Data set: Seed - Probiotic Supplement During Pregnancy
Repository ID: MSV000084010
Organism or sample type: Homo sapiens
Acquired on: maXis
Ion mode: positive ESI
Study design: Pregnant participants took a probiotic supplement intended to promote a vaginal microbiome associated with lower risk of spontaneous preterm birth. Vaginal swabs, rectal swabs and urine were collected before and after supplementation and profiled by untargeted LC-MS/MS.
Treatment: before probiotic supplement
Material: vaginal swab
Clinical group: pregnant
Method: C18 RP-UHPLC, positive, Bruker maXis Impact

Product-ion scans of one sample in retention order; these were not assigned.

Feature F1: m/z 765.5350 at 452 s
765.534(9999)  763.474(142)  743.410(118)

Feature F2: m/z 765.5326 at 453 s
765.533(9999)  763.486(150)

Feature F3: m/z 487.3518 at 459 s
469.329(9999)  470.333(6323)  423.328(4046)  424.329(2215)  137.131(1311)  381.319(1238)  427.316(1102)  271.171(1019)  285.179(937)  199.156(822)  353.288(822)  428.333(801)

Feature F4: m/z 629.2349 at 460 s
629.235(9999)  261.107(3584)  409.125(2768)  507.195(1047)  410.126(641)  627.407(627)  262.114(622)  626.331(438)  508.203(383)  626.686(373)  85.101(369)  287.093(364)  626.015(364)

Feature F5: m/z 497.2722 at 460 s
497.271(9999)  441.203(4279)

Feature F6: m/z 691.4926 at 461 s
691.496(9999)  691.379(619)  690.474(435)

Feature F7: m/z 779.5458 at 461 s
779.550(9999)  776.511(440)  775.522(373)  776.566(336)  777.550(310)

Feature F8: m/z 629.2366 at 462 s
629.235(9999)  261.112(3012)  409.128(1991)  507.198(1960)  262.113(909)  410.129(807)  626.673(717)  592.376(646)  627.411(544)  626.006(532)

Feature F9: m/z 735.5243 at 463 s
735.522(9999)  644.010(424)  732.511(307)  645.014(261)

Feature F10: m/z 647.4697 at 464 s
647.469(9999)  337.104(1097)  645.443(310)  517.303(204)

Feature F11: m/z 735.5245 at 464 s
735.525(9999)  733.496(495)  644.002(425)

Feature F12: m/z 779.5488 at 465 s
779.548(9999)  776.529(803)

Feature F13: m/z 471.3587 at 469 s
468.352(9999)  453.335(6314)  383.331(4743)  454.348(3570)  305.085(3285)  469.359(2628)

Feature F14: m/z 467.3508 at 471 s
467.348(9999)  465.331(918)  343.225(815)

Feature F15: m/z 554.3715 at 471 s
554.372(9999)  517.334(421)

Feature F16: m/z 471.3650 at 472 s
471.366(9999)  469.365(2820)

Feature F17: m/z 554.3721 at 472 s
554.374(9999)  551.627(776)

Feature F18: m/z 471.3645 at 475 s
471.364(9999)  251.047(1588)  363.174(1208)  307.111(1160)  437.344(981)  469.331(464)  166.946(443)  455.351(443)

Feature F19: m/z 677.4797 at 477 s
677.483(9999)  365.137(1534)  337.102(1126)  520.276(509)

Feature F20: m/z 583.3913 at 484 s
583.392(9999)

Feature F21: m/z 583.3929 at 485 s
583.395(9999)  558.024(331)

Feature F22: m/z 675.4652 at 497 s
675.465(9999)  365.137(1022)  337.110(842)

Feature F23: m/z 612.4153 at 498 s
612.416(9999)  609.339(3122)  610.353(1153)  283.264(781)  609.412(530)

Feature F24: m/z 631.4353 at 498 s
631.442(9999)  335.218(534)

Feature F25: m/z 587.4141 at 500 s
587.416(9999)  584.430(572)  585.413(479)

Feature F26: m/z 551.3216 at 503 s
551.319(9999)  477.247(1180)  449.251(1030)  451.269(640)  495.255(531)  519.307(445)  549.304(441)  450.254(427)  478.249(285)  493.251(204)  496.256(202)

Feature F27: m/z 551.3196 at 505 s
551.320(9999)  449.249(1655)  451.269(729)  450.254(618)  477.244(400)  495.258(400)

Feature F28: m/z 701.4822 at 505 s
701.483(9999)

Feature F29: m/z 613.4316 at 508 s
613.428(9999)  611.404(2099)  611.909(1628)  610.340(913)  317.167(253)

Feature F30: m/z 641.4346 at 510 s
641.435(9999)  639.389(613)  639.326(518)

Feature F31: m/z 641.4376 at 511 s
641.437(9999)  638.399(291)

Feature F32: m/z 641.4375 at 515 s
641.436(9999)  283.272(202)

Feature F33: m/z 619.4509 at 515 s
540.007(9999)  477.990(4096)  558.017(3073)  475.992(2359)  393.973(1869)  455.990(1714)  415.973(1575)  413.977(1236)  541.012(1226)  331.955(1093)  351.960(902)  457.988(613)  290.925(523)  395.971(420)  353.956(419)  333.949(390)  349.962(390)  125.990(385)  269.938(378)  287.945(373)  289.945(344)  336.950(344)  478.985(341)  292.922(335)  495.999(321)

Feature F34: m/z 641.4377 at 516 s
641.436(9999)  184.889(210)  638.607(186)  311.289(181)  391.300(179)

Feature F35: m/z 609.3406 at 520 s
609.340(9999)  607.328(2390)

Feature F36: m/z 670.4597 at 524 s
670.457(9999)  670.958(6078)

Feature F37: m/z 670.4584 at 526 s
670.457(9999)  667.081(152)

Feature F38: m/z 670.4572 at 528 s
670.458(9999)  667.416(149)  408.213(115)

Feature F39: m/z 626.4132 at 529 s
623.035(9999)  624.034(2546)  541.010(1028)  626.410(997)  559.023(332)

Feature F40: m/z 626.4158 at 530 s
623.033(9999)  624.035(2622)  541.011(1119)  542.012(377)  559.021(362)  478.995(361)  477.994(345)  626.415(332)
